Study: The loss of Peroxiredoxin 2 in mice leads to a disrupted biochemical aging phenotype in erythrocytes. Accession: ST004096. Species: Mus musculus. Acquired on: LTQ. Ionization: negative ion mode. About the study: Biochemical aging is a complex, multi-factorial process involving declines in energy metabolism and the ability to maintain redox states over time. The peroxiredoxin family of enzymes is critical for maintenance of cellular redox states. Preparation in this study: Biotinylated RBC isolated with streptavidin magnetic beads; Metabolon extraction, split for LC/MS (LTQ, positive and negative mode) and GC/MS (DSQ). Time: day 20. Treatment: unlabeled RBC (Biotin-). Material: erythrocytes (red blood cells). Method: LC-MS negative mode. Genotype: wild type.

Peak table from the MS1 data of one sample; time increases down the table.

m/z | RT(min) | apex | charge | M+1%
202.4 | 6.39 | 3.1e3 | - | -
376.0 | 6.39 | 2.4e3 | - | -
686.6 | 6.39 | 2.1e3 | - | -
608.3 | 6.39 | 1.5e3 | - | -
464.8 | 6.39 | 1.4e3 | - | -
268.6 | 6.40 | 4.9e3 | - | -
236.2 | 6.40 | 2.9e3 | - | -
378.8 | 6.40 | 2.7e3 | - | -
110.2 | 6.40 | 2.3e3 | - | -
427.4 | 6.40 | 2.2e3 | - | -
623.3 | 6.40 | 2.1e3 | - | -
559.7 | 6.40 | 1.9e3 | - | -
424.2 | 6.40 | 1.6e3 | - | -
592.7 | 6.40 | 1.5e3 | - | -
691.3 | 6.40 | 1.3e3 | - | -
302.3 | 6.40 | 3.7e3 | - | -
484.4 | 6.40 | 3.1e3 | - | -
355.6 | 6.40 | 2.8e3 | - | -
374.5 | 6.40 | 2.3e3 | - | -
492.9 | 6.40 | 2.1e3 | - | -
308.3 | 6.40 | 2.1e3 | - | -
437.6 | 6.40 | 1.9e3 | - | -
449.6 | 6.40 | 1.8e3 | - | -
451.7 | 6.40 | 1.7e3 | - | -
473.8 | 6.40 | 1.6e3 | - | -
327.7 | 6.40 | 1.5e3 | - | -
472.6 | 6.40 | 1.5e3 | - | -
307.3 | 6.40 | 1.5e3 | - | -
306.2 | 6.40 | 1.4e3 | - | -
363.2 | 6.41 | 5.7e3 | - | -
380.6 | 6.41 | 2.9e3 | - | -
431.4 | 6.41 | 2.8e3 | - | -
240.2 | 6.41 | 2.5e3 | - | -
478.6 | 6.41 | 2.4e3 | - | -
343.7 | 6.41 | 2.3e3 | - | -
502.5 | 6.41 | 2.0e3 | - | -
462.0 | 6.41 | 1.9e3 | - | -
471.5 | 6.41 | 1.4e3 | - | -
382.9 | 6.41 | 1.3e3 | - | -
380.1 | 6.42 | 2.9e3 | - | -
412.5 | 6.42 | 2.8e3 | - | -
387.9 | 6.42 | 2.2e3 | - | -
347.0 | 6.42 | 2.1e3 | - | -
294.3 | 6.42 | 1.7e3 | - | -
395.2 | 6.42 | 1.7e3 | - | -
477.5 | 6.42 | 1.6e3 | - | -
485.8 | 6.42 | 1.6e3 | - | -
341.0 | 6.43 | 2.8e3 | - | -
430.5 | 6.43 | 1.6e3 | - | -
498.8 | 6.43 | 1.5e3 | - | -
765.2 | 6.43 | 1.5e3 | - | -
531.3 | 6.43 | 1.4e3 | - | -
500.8 | 6.43 | 2.0e3 | - | -
428.0 | 6.43 | 2.0e3 | - | -
467.7 | 6.43 | 1.9e3 | - | -
652.7 | 6.43 | 1.3e3 | - | -
386.9 | 6.44 | 2.9e3 | - | -
445.6 | 6.44 | 2.7e3 | - | -
458.1 | 6.44 | 2.4e3 | - | -
475.8 | 6.44 | 2.4e3 | - | -
502.0 | 6.44 | 1.7e3 | - | -
463.4 | 6.44 | 1.6e3 | 1 | 45
508.7 | 6.44 | 1.5e3 | - | -
428.9 | 6.44 | 1.5e3 | - | -
483.6 | 6.44 | 1.4e3 | - | -
450.7 | 6.44 | 1.4e3 | - | -
144.4 | 6.45 | 6.8e3 | - | -
327.1 | 6.45 | 3.8e3 | - | -
413.9 | 6.45 | 2.0e3 | - | -
405.5 | 6.45 | 2.0e3 | - | -
410.7 | 6.45 | 1.9e3 | - | -
362.5 | 6.45 | 1.7e3 | - | -
804.2 | 6.45 | 1.5e3 | - | -
720.7 | 6.45 | 1.5e3 | - | -
397.9 | 6.45 | 1.5e3 | - | -
433.0 | 6.45 | 1.5e3 | - | -
489.7 | 6.45 | 1.4e3 | - | -
372.7 | 6.46 | 6.3e3 | - | -
399.2 | 6.46 | 2.9e3 | - | -
411.5 | 6.46 | 2.3e3 | - | -
335.7 | 6.46 | 1.7e3 | - | -
511.3 | 6.47 | 2.3e3 | - | -
406.7 | 6.47 | 2.3e3 | - | -
476.6 | 6.47 | 2.1e3 | - | -
375.9 | 6.47 | 1.7e3 | - | -
542.6 | 6.47 | 1.6e3 | 1 | 45
423.1 | 6.47 | 1.6e3 | - | -
423.9 | 6.47 | 1.5e3 | - | -
468.8 | 6.47 | 1.5e3 | - | -
471.1 | 6.47 | 1.4e3 | - | -
463.9 | 6.47 | 1.4e3 | - | -
444.8 | 6.47 | 1.3e3 | - | -
398.4 | 6.48 | 2.6e3 | - | -
520.7 | 6.48 | 1.7e3 | - | -
462.5 | 6.48 | 2.2e3 | - | -
427.7 | 6.48 | 2.0e3 | - | -
403.6 | 6.48 | 1.9e3 | - | -
402.4 | 6.48 | 1.8e3 | - | -
377.1 | 6.48 | 1.4e3 | - | -
370.6 | 6.49 | 2.7e3 | - | -
337.2 | 6.49 | 2.5e3 | - | -
413.4 | 6.49 | 1.5e3 | - | -
294.5 | 6.49 | 1.5e3 | - | -
345.0 | 6.50 | 2.3e3 | - | -
422.6 | 6.50 | 1.6e3 | - | -
441.0 | 6.50 | 1.5e3 | - | -
416.6 | 6.51 | 3.1e3 | - | -
329.8 | 6.51 | 2.3e3 | - | -
506.3 | 6.51 | 1.6e3 | - | -
438.0 | 6.51 | 1.7e3 | - | -
401.8 | 6.51 | 1.6e3 | - | -
355.1 | 6.51 | 1.5e3 | - | -
386.1 | 6.51 | 1.4e3 | - | -
540.9 | 6.51 | 1.3e3 | - | -
280.6 | 6.52 | 4.7e3 | - | -
343.1 | 6.52 | 2.6e3 | - | -
456.8 | 6.52 | 2.1e3 | - | -
371.9 | 6.52 | 1.9e3 | - | -
234.1 | 6.52 | 1.5e3 | - | -
480.6 | 6.53 | 1.5e3 | - | -
391.4 | 6.53 | 1.5e3 | - | -
328.0 | 6.53 | 1.5e3 | - | -
460.2 | 6.53 | 1.3e3 | - | -
258.9 | 6.54 | 4.5e3 | - | -
498.2 | 6.54 | 2.2e3 | - | -
332.7 | 6.54 | 2.1e3 | - | -
448.9 | 6.54 | 1.4e3 | - | -
390.8 | 6.54 | 1.3e3 | - | -
378.1 | 6.54 | 1.3e3 | - | -
337.9 | 6.54 | 1.3e3 | - | -
582.7 | 6.54 | 1.3e3 | - | -
397.1 | 6.55 | 1.5e3 | - | -
398.7 | 6.56 | 1.8e3 | - | -
396.3 | 6.56 | 1.6e3 | - | -
467.8 | 6.56 | 1.5e3 | - | -
288.1 | 6.56 | 1.5e3 | - | -
486.6 | 6.56 | 1.4e3 | - | -
417.0 | 6.56 | 1.3e3 | - | -
378.6 | 6.56 | 1.3e3 | - | -
338.6 | 6.57 | 2.4e3 | - | -
393.0 | 6.57 | 1.6e3 | - | -
542.7 | 6.57 | 1.4e3 | - | -
329.9 | 6.58 | 2.3e3 | - | -
399.7 | 6.58 | 1.4e3 | - | -
351.2 | 6.59 | 3.0e3 | - | -
454.8 | 6.59 | 1.5e3 | - | -
264.6 | 6.59 | 2.0e3 | - | -
379.0 | 6.59 | 1.8e3 | - | -
262.2 | 6.59 | 1.5e3 | - | -
350.1 | 6.60 | 2.0e3 | - | -
312.3 | 6.60 | 1.7e3 | - | -
280.3 | 6.62 | 2.0e3 | - | -
251.1 | 6.62 | 2.6e3 | - | -
222.4 | 6.62 | 2.1e3 | - | -
409.0 | 6.64 | 1.4e3 | - | -
339.3 | 6.65 | 1.5e3 | - | -
106.3 | 6.68 | 1.1e4 | - | -
287.7 | 6.68 | 2.2e3 | - | -
350.3 | 6.69 | 2.5e3 | - | -
327.1 | 6.69 | 1.6e3 | - | -
156.3 | 6.70 | 3.6e3 | - | -
379.4 | 6.71 | 1.4e3 | - | -
363.5 | 6.71 | 3.5e3 | - | -
372.2 | 6.74 | 2.3e3 | - | -
273.0 | 6.74 | 1.7e3 | - | -
258.3 | 6.74 | 1.5e3 | - | -
330.2 | 6.75 | 2.0e3 | - | -
373.4 | 6.75 | 1.8e3 | - | -
304.3 | 6.76 | 1.3e3 | - | -
363.1 | 6.77 | 2.4e3 | - | -
332.7 | 6.77 | 1.5e3 | - | -
272.7 | 6.77 | 1.7e3 | - | -
329.0 | 6.78 | 3.4e3 | - | -
372.5 | 6.78 | 2.8e3 | - | -
294.7 | 6.78 | 2.2e3 | - | -
296.5 | 6.78 | 1.7e3 | - | -
433.0 | 6.81 | 1.5e3 | - | -
333.1 | 6.82 | 1.4e3 | - | -
268.3 | 6.82 | 1.3e3 | - | -
315.1 | 6.83 | 1.5e3 | - | -
379.0 | 6.83 | 1.3e3 | - | -
106.3 | 6.83 | 9.5e3 | - | -
328.5 | 6.89 | 1.6e3 | - | -
287.9 | 6.91 | 1.6e3 | - | -
295.2 | 6.93 | 1.6e3 | - | -
240.2 | 6.93 | 1.5e3 | - | -
267.4 | 6.93 | 1.4e3 | - | -
372.7 | 6.93 | 2.7e3 | - | -
326.4 | 6.96 | 1.3e3 | - | -
328.8 | 6.96 | 3.2e3 | - | -
315.7 | 6.99 | 1.7e3 | - | -
332.7 | 7.01 | 2.1e3 | - | -
286.5 | 7.01 | 1.9e3 | - | -
258.4 | 7.01 | 1.6e3 | - | -
266.3 | 7.02 | 1.5e3 | - | -
314.1 | 7.08 | 1.5e3 | - | -
313.2 | 7.10 | 1.6e3 | - | -
333.6 | 7.12 | 1.3e3 | - | -
244.3 | 7.13 | 2.1e3 | - | -
315.9 | 7.14 | 1.6e3 | - | -
